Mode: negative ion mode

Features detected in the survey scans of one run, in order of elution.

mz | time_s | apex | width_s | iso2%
577.066 | 915 | 1.2e1 | 9 | -
178.835 | 916 | 2.0e1 | 10 | -
471.143 | 917 | 1.2e1 | 8 | -
457.306 | 918 | 3.3e1 | 12 | -
160.928 | 918 | 3.3e1 | 16 | -
278.982 | 918 | 2.1e1 | 6 | -
325.176 | 919 | 4.1e1 | 20 | -
178.940 | 919 | 1.8e1 | 14 | -
237.865 | 920 | 2.9e1 | 30 | -
144.918 | 920 | 1.9e1 | 10 | -
142.894 | 920 | 1.8e1 | 8 | -
926.226 | 920 | 1.7e1 | 6 | -
274.784 | 921 | 1.7e1 | 19 | -
715.158 | 921 | 1.3e1 | 8 | -
579.076 | 921 | 1.2e1 | 16 | -
114.932 | 922 | 2.6e1 | 45 | -
164.887 | 923 | 3.6e1 | 10 | -
178.845 | 923 | 2.5e1 | 7 | -
475.142 | 923 | 1.8e1 | 14 | -
477.148 | 923 | 1.5e1 | 10 | -
222.856 | 923 | 9.1e0 | 9 | -
142.888 | 924 | 2.4e1 | 15 | -
140.896 | 924 | 2.2e1 | 24 | -
148.898 | 924 | 1.9e1 | 11 | -
144.889 | 925 | 3.9e1 | 27 | -
242.861 | 925 | 3.7e1 | 8 | -
146.894 | 925 | 3.6e1 | 27 | -
200.850 | 925 | 3.0e1 | 31 | -
180.848 | 925 | 1.8e1 | 8 | -
234.869 | 926 | 2.7e1 | 14 | -
236.865 | 927 | 2.6e1 | 38 | -
926.204 | 927 | 2.4e1 | 9 | -
259.813 | 927 | 2.0e1 | 11 | -
190.883 | 927 | 1.3e1 | 9 | -
126.902 | 928 | 2.6e1 | 15 | -
216.852 | 930 | 2.8e1 | 11 | -
102.930 | 931 | 1.7e1 | 20 | -
715.168 | 931 | 1.3e1 | 12 | -
143.893 | 932 | 2.3e1 | 22 | -
243.813 | 932 | 1.2e1 | 9 | -
256.819 | 933 | 2.6e1 | 19 | -
926.218 | 933 | 2.5e1 | 17 | -
244.852 | 934 | 2.5e1 | 7 | -
261.811 | 934 | 1.7e1 | 10 | -
477.142 | 935 | 1.8e1 | 7 | -
144.918 | 935 | 1.7e1 | 6 | -
222.848 | 935 | 1.6e1 | 6 | -
322.785 | 935 | 1.4e1 | 9 | -
182.981 | 935 | 1.0e1 | 11 | -
130.990 | 935 | 8.1e0 | 10 | -
146.895 | 936 | 3.9e1 | 29 | -
239.861 | 936 | 1.8e1 | 8 | -
685.168 | 936 | 1.4e1 | 20 | -
318.769 | 936 | 1.1e1 | 10 | -
118.923 | 937 | 2.6e1 | 11 | -
234.864 | 937 | 2.4e1 | 8 | -
174.857 | 937 | 2.4e1 | 9 | -
180.842 | 937 | 1.3e1 | 10 | -
238.863 | 938 | 3.7e1 | 24 | -
198.893 | 938 | 3.2e1 | 13 | -
169.873 | 938 | 2.1e1 | 45 | -
262.808 | 938 | 2.0e1 | 11 | -
715.148 | 938 | 2.0e1 | 9 | -
178.941 | 938 | 1.2e1 | 11 | -
245.807 | 938 | 1.0e1 | 6 | -
238.858 | 939 | 3.3e1 | 8 | -
714.167 | 939 | 3.2e1 | 34 | -
198.889 | 939 | 2.5e1 | 14 | -
278.976 | 939 | 1.7e1 | 8 | -
485.267 | 940 | 3.7e1 | 9 | -
140.894 | 940 | 1.6e1 | 19 | -
244.857 | 940 | 1.2e1 | 7 | -
485.337 | 942 | 2.7e1 | 4 | -
256.819 | 942 | 1.6e1 | 8 | -
474.147 | 942 | 1.2e1 | 12 | -
637.145 | 943 | 1.9e1 | 6 | -
685.183 | 943 | 1.6e1 | 6 | -
655.396 | 943 | 1.0e1 | 7 | -
293.174 | 944 | 2.0e1 | 13 | -
190.884 | 944 | 1.5e1 | 13 | -
135.893 | 944 | 9.4e0 | 6 | -
174.861 | 945 | 1.6e1 | 24 | -
218.813 | 945 | 1.6e1 | 8 | -
256.814 | 945 | 1.5e1 | 8 | -
425.093 | 945 | 1.1e1 | 16 | -
125.899 | 945 | 7.1e0 | 5 | -
613.380 | 946 | 3.9e1 | 6 | -
255.225 | 946 | 2.6e1 | 7 | -
148.898 | 946 | 1.2e1 | 22 | -
125.922 | 947 | 1.4e1 | 11 | -
169.982 | 947 | 1.3e1 | 13 | -
144.882 | 948 | 3.4e1 | 7 | -
164.888 | 949 | 3.5e1 | 32 | -
178.838 | 949 | 3.1e1 | 31 | -
118.925 | 949 | 2.8e1 | 10 | -
167.873 | 949 | 1.9e1 | 32 | -
320.767 | 949 | 1.9e1 | 6 | -
180.939 | 949 | 1.5e1 | 8 | -
144.920 | 949 | 1.5e1 | 19 | -
325.175 | 950 | 3.0e1 | 42 | -
126.903 | 950 | 2.7e1 | 17 | -
270.775 | 950 | 1.3e1 | 18 | -
244.817 | 950 | 1.1e1 | 10 | -
790.201 | 951 | 1.4e1 | 8 | -
457.306 | 951 | 8.1e0 | 7 | -
485.278 | 952 | 3.6e1 | 9 | -
926.196 | 952 | 3.2e1 | 13 | -
805.605 | 952 | 2.6e1 | 18 | -
239.863 | 952 | 2.0e1 | 14 | -
368.965 | 952 | 1.3e1 | 16 | -
305.782 | 952 | 8.1e0 | 9 | -
240.817 | 952 | 6.1e0 | 8 | -
145.899 | 953 | 2.1e1 | 11 | -
259.812 | 953 | 2.0e1 | 11 | -
501.124 | 953 | 9.1e0 | 6 | -
154.942 | 953 | 6.1e0 | 8 | -
136.888 | 954 | 2.7e1 | 33 | -
218.817 | 954 | 1.9e1 | 8 | -
637.132 | 954 | 1.4e1 | 13 | -
188.877 | 954 | 7.7e0 | 12 | -
132.917 | 955 | 1.5e1 | 19 | -
361.733 | 955 | 1.1e1 | 12 | -
144.916 | 956 | 1.9e1 | 7 | -
268.777 | 956 | 1.5e1 | 11 | -
262.807 | 957 | 2.6e1 | 7 | -
237.867 | 957 | 1.8e1 | 4 | -
691.521 | 957 | 1.8e1 | 6 | -
245.812 | 957 | 1.1e1 | 5 | -
126.900 | 958 | 3.1e1 | 11 | -
238.860 | 958 | 2.8e1 | 7 | -
158.889 | 958 | 2.4e1 | 23 | -
806.597 | 958 | 1.9e1 | 18 | -
169.870 | 958 | 1.7e1 | 15 | -
259.810 | 958 | 1.6e1 | 11 | -
725.424 | 959 | 2.6e1 | 7 | -
383.701 | 959 | 1.2e1 | 8 | -
190.877 | 960 | 1.6e1 | 6 | -
144.883 | 961 | 3.2e1 | 8 | -
220.816 | 961 | 1.3e1 | 9 | -
118.923 | 963 | 3.2e1 | 12 | -
136.888 | 964 | 2.2e1 | 31 | -
283.787 | 964 | 9.1e0 | 6 | -
714.182 | 965 | 2.5e1 | 8 | -
322.775 | 965 | 2.0e1 | 6 | -
805.185 | 965 | 1.8e1 | 24 | -
236.806 | 965 | 1.7e1 | 6 | -
384.704 | 965 | 1.6e1 | 15 | -
145.888 | 965 | 9.1e0 | 10 | -
219.976 | 966 | 2.3e1 | 15 | -
142.883 | 967 | 2.2e1 | 14 | -
135.892 | 967 | 8.1e0 | 8 | -
926.207 | 968 | 3.3e1 | 26 | -
132.919 | 968 | 1.6e1 | 10 | -
140.897 | 968 | 1.3e1 | 9 | -
242.806 | 968 | 9.1e0 | 9 | -
216.847 | 969 | 2.4e1 | 15 | -
805.595 | 969 | 2.3e1 | 6 | -
638.150 | 969 | 9.2e0 | 7 | -
485.267 | 970 | 3.1e1 | 14 | -
380.700 | 971 | 1.0e1 | 6 | -
146.892 | 972 | 1.6e1 | 10 | -
268.781 | 972 | 1.5e1 | 8 | -
180.838 | 972 | 1.5e1 | 15 | -
789.179 | 972 | 1.3e1 | 7 | -
299.769 | 972 | 1.0e1 | 10 | -
397.214 | 973 | 1.9e1 | 12 | -
145.896 | 973 | 1.4e1 | 17 | -
130.989 | 973 | 1.2e1 | 23 | -
219.979 | 974 | 2.2e1 | 5 | -
709.547 | 974 | 1.3e1 | 8 | -
148.896 | 974 | 1.0e1 | 8 | -
518.971 | 974 | 7.4e0 | 7 | -
178.841 | 975 | 3.6e1 | 6 | -
691.519 | 975 | 2.2e1 | 15 | -
637.141 | 975 | 1.7e1 | 10 | -
258.976 | 975 | 1.4e1 | 6 | -
143.898 | 975 | 1.2e1 | 6 | -
184.855 | 976 | 2.8e1 | 12 | -
594.144 | 976 | 2.1e1 | 28 | -
283.772 | 976 | 1.0e1 | 6 | -
485.268 | 977 | 2.7e1 | 6 | -
236.866 | 977 | 8.5e0 | 9 | -
128.031 | 977 | 6.1e0 | 13 | -
118.923 | 978 | 2.8e1 | 35 | -
158.887 | 978 | 2.2e1 | 10 | -
202.854 | 978 | 1.9e1 | 8 | -
270.772 | 978 | 1.7e1 | 9 | -
220.818 | 978 | 1.3e1 | 12 | -
154.941 | 978 | 8.0e0 | 14 | -
102.931 | 980 | 2.2e1 | 83 | -
114.930 | 980 | 1.6e1 | 16 | -
245.814 | 980 | 1.0e1 | 8 | -
239.855 | 980 | 7.2e0 | 12 | -
325.173 | 981 | 2.5e1 | 16 | -
759.598 | 981 | 1.4e1 | 10 | -
234.867 | 981 | 1.2e1 | 12 | -
709.529 | 981 | 8.1e0 | 9 | -
184.860 | 982 | 2.8e1 | 20 | -
691.511 | 982 | 1.7e1 | 15 | -
167.872 | 982 | 1.2e1 | 29 | -
638.129 | 982 | 8.1e0 | 4 | -
805.179 | 983 | 1.2e1 | 8 | -
597.378 | 983 | 4.9e0 | 9 | -
242.807 | 984 | 1.0e1 | 7 | -
695.539 | 985 | 1.2e1 | 8 | -
169.868 | 985 | 9.1e0 | 7 | -
374.703 | 985 | 6.1e0 | 16 | -
116.184 | 986 | 2.2e1 | 41 | -
806.619 | 986 | 1.9e1 | 8 | -
299.766 | 986 | 1.2e1 | 7 | -
517.117 | 986 | 1.0e1 | 21 | -
116.088 | 986 | 9.1e0 | 7 | -
685.154 | 987 | 1.1e1 | 12 | -
284.777 | 987 | 1.0e1 | 6 | -
638.147 | 987 | 8.1e0 | 8 | -
759.591 | 988 | 1.8e1 | 17 | -
240.865 | 988 | 1.8e1 | 12 | -
130.991 | 988 | 1.2e1 | 8 | -
228.845 | 988 | 1.2e1 | 9 | -
125.926 | 988 | 1.1e1 | 11 | -
400.695 | 988 | 9.1e0 | 12 | -
237.868 | 988 | 7.6e0 | 13 | -
168.985 | 989 | 8.1e0 | 6 | -
791.188 | 989 | 7.1e0 | 11 | -
710.650 | 989 | 5.1e0 | 7 | -
293.167 | 990 | 3.3e1 | 10 | -
182.983 | 990 | 2.8e1 | 23 | -
399.688 | 990 | 1.2e1 | 9 | -
197.851 | 990 | 9.1e0 | 17 | -
716.166 | 990 | 5.4e0 | 6 | -
397.213 | 991 | 3.7e1 | 13 | -
926.195 | 991 | 2.9e1 | 6 | -
637.129 | 991 | 1.3e1 | 13 | -
144.921 | 992 | 2.2e1 | 8 | -
198.857 | 993 | 2.5e1 | 11 | -
452.315 | 993 | 2.2e1 | 10 | -
126.902 | 993 | 2.2e1 | 48 | -
159.888 | 993 | 2.0e1 | 27 | -
805.189 | 993 | 1.4e1 | 12 | -
425.089 | 993 | 1.2e1 | 10 | -
302.791 | 993 | 7.1e0 | 14 | -
609.128 | 993 | 6.1e0 | 6 | -
184.859 | 994 | 3.3e1 | 19 | -
1002.239 | 994 | 1.1e1 | 8 | -
685.184 | 994 | 9.1e0 | 8 | -
118.926 | 995 | 2.3e1 | 22 | -
353.193 | 995 | 6.8e0 | 9 | -
116.705 | 995 | 5.1e0 | 7 | -
270.770 | 996 | 1.4e1 | 9 | -
789.207 | 996 | 1.4e1 | 17 | -
135.894 | 996 | 1.4e1 | 7 | -
240.861 | 996 | 1.3e1 | 16 | -
425.103 | 996 | 1.2e1 | 8 | -
179.005 | 996 | 5.6e0 | 10 | -
218.820 | 998 | 2.8e1 | 17 | -
483.617 | 998 | 1.2e1 | 8 | -
161.888 | 999 | 1.6e1 | 12 | -
1001.225 | 999 | 1.5e1 | 9 | -
246.811 | 999 | 9.1e0 | 8 | -
278.981 | 1000 | 4.2e1 | 53 | -
384.696 | 1000 | 2.6e1 | 9 | -
805.181 | 1000 | 1.0e1 | 9 | -
160.886 | 1001 | 2.9e1 | 7 | -
130.986 | 1001 | 1.5e1 | 4 | -
278.978 | 1002 | 3.8e1 | 12 | -
714.163 | 1002 | 2.3e1 | 10 | -
692.524 | 1002 | 1.2e1 | 12 | -
144.917 | 1003 | 2.3e1 | 19 | -
197.857 | 1003 | 9.1e0 | 6 | -
397.215 | 1004 | 2.8e1 | 12 | -
176.845 | 1004 | 1.8e1 | 8 | -
927.215 | 1005 | 1.7e1 | 7 | -
132.919 | 1005 | 1.6e1 | 36 | -
518.965 | 1005 | 1.0e1 | 6 | -
457.302 | 1005 | 6.6e0 | 11 | -
913.559 | 1006 | 3.7e1 | 5 | -
645.511 | 1006 | 1.2e1 | 8 | -
691.512 | 1007 | 2.5e1 | 18 | -
790.184 | 1007 | 1.2e1 | 7 | -
146.900 | 1007 | 1.0e1 | 9 | -
729.156 | 1007 | 5.1e0 | 8 | -
807.603 | 1008 | 1.8e1 | 9 | -
594.150 | 1009 | 2.7e1 | 11 | -
325.179 | 1009 | 2.1e1 | 14 | -
144.884 | 1009 | 1.9e1 | 13 | -
218.977 | 1009 | 1.3e1 | 9 | -
113.981 | 1009 | 7.1e0 | 6 | -
759.591 | 1010 | 1.6e1 | 6 | -
176.842 | 1010 | 1.4e1 | 14 | -
236.809 | 1010 | 1.0e1 | 5 | -
667.492 | 1010 | 9.2e0 | 11 | -
118.923 | 1011 | 2.4e1 | 38 | -
368.963 | 1011 | 1.8e1 | 24 | -
162.887 | 1012 | 2.9e1 | 59 | -
791.196 | 1012 | 1.3e1 | 9 | -
693.519 | 1012 | 1.1e1 | 5 | -
216.847 | 1013 | 1.6e1 | 8 | -
692.507 | 1013 | 1.3e1 | 8 | -
180.982 | 1013 | 1.0e1 | 11 | -
197.847 | 1013 | 1.0e1 | 13 | -
926.202 | 1014 | 3.1e1 | 9 | -
915.561 | 1014 | 2.9e1 | 13 | -
283.779 | 1014 | 1.3e1 | 8 | -
691.529 | 1015 | 3.2e1 | 7 | -
294.177 | 1015 | 2.8e1 | 30 | -
184.861 | 1016 | 3.0e1 | 9 | -
425.092 | 1016 | 1.7e1 | 7 | -
467.369 | 1016 | 9.1e0 | 9 | -
184.857 | 1017 | 3.5e1 | 26 | -
594.159 | 1017 | 2.5e1 | 6 | -
270.770 | 1017 | 1.9e1 | 18 | -
760.608 | 1017 | 1.7e1 | 11 | -
167.874 | 1017 | 1.6e1 | 15 | -
125.925 | 1017 | 9.1e0 | 12 | -
201.853 | 1018 | 3.7e1 | 31 | -
501.123 | 1018 | 2.1e1 | 11 | -
439.357 | 1018 | 1.8e1 | 7 | -
185.859 | 1018 | 1.0e1 | 15 | -
366.943 | 1018 | 5.1e0 | 8 | -
242.168 | 1019 | 4.1e1 | 4 | -
926.206 | 1019 | 3.6e1 | 23 | -
202.852 | 1019 | 1.5e1 | 20 | -
142.882 | 1019 | 1.5e1 | 15 | -
808.602 | 1019 | 9.1e0 | 8 | -
1003.231 | 1019 | 8.7e0 | 11 | -
353.188 | 1019 | 7.1e0 | 16 | -
217.846 | 1019 | 6.7e0 | 9 | -
234.814 | 1020 | 2.1e1 | 23 | -
228.841 | 1020 | 1.1e1 | 10 | -
833.626 | 1020 | 6.1e0 | 7 | -
981.234 | 1020 | 5.1e0 | 7 | -
453.409 | 1021 | 2.1e1 | 4 | -
790.192 | 1021 | 1.2e1 | 6 | -
161.891 | 1022 | 2.2e1 | 12 | -
383.697 | 1022 | 2.1e1 | 18 | -
397.208 | 1022 | 1.7e1 | 10 | -
865.562 | 1022 | 1.0e1 | 6 | -
877.637 | 1022 | 7.1e0 | 10 | -
637.142 | 1023 | 2.2e1 | 8 | -
126.904 | 1024 | 1.8e1 | 10 | -
695.533 | 1024 | 1.4e1 | 7 | -
791.190 | 1024 | 1.1e1 | 14 | -
240.981 | 1024 | 9.1e0 | 17 | -
134.891 | 1025 | 3.3e1 | 39 | -
258.970 | 1025 | 2.7e1 | 7 | -
294.173 | 1025 | 2.3e1 | 6 | -
685.170 | 1025 | 1.6e1 | 5 | -
216.842 | 1025 | 1.4e1 | 12 | -
609.134 | 1025 | 1.1e1 | 11 | -
714.170 | 1026 | 2.7e1 | 4 | -
692.529 | 1026 | 2.0e1 | 16 | -
198.858 | 1026 | 1.7e1 | 13 | -
146.958 | 1026 | 1.0e1 | 8 | -
764.556 | 1026 | 7.1e0 | 8 | -
169.872 | 1027 | 2.4e1 | 17 | -
176.839 | 1027 | 1.9e1 | 8 | -
180.833 | 1027 | 1.3e1 | 24 | -
863.200 | 1027 | 5.1e0 | 7 | -
201.851 | 1028 | 3.8e1 | 20 | -
501.115 | 1028 | 2.3e1 | 12 | -
637.132 | 1028 | 2.2e1 | 13 | -
220.818 | 1028 | 9.4e0 | 7 | -
927.209 | 1029 | 1.7e1 | 8 | -
168.980 | 1029 | 1.3e1 | 8 | -
714.160 | 1031 | 3.5e1 | 7 | -
517.108 | 1031 | 1.7e1 | 8 | -
169.981 | 1032 | 2.7e1 | 46 | -
789.199 | 1032 | 2.5e1 | 30 | -
763.555 | 1032 | 2.4e1 | 22 | -
136.889 | 1032 | 1.5e1 | 16 | -
805.178 | 1032 | 1.4e1 | 11 | -
197.851 | 1032 | 7.0e0 | 6 | -
691.518 | 1033 | 3.8e1 | 48 | -
126.900 | 1033 | 3.1e1 | 18 | -
167.873 | 1033 | 2.0e1 | 13 | -
268.774 | 1033 | 1.7e1 | 9 | -
125.922 | 1033 | 1.2e1 | 9 | -
469.001 | 1033 | 9.2e0 | 7 | -
410.982 | 1033 | 5.1e0 | 19 | -
681.501 | 1034 | 1.8e1 | 7 | -
164.892 | 1034 | 1.2e1 | 12 | -
318.995 | 1034 | 8.2e0 | 11 | -
178.840 | 1035 | 2.5e1 | 7 | -
805.194 | 1036 | 1.8e1 | 5 | -
325.170 | 1036 | 1.7e1 | 14 | -
915.563 | 1036 | 1.5e1 | 7 | -
1002.237 | 1036 | 1.1e1 | 8 | -
196.995 | 1036 | 1.0e1 | 10 | -
140.896 | 1036 | 8.1e0 | 6 | -
130.990 | 1037 | 1.8e1 | 30 | -
102.933 | 1037 | 1.8e1 | 18 | -
928.193 | 1037 | 5.1e0 | 8 | -
425.091 | 1038 | 2.0e1 | 26 | -
216.845 | 1038 | 1.3e1 | 9 | -
353.187 | 1038 | 9.1e0 | 12 | -
465.326 | 1039 | 2.6e1 | 4 | -
179.007 | 1039 | 1.1e1 | 13 | -
714.172 | 1040 | 3.6e1 | 14 | -
501.123 | 1040 | 2.4e1 | 6 | -
692.517 | 1040 | 2.2e1 | 17 | -
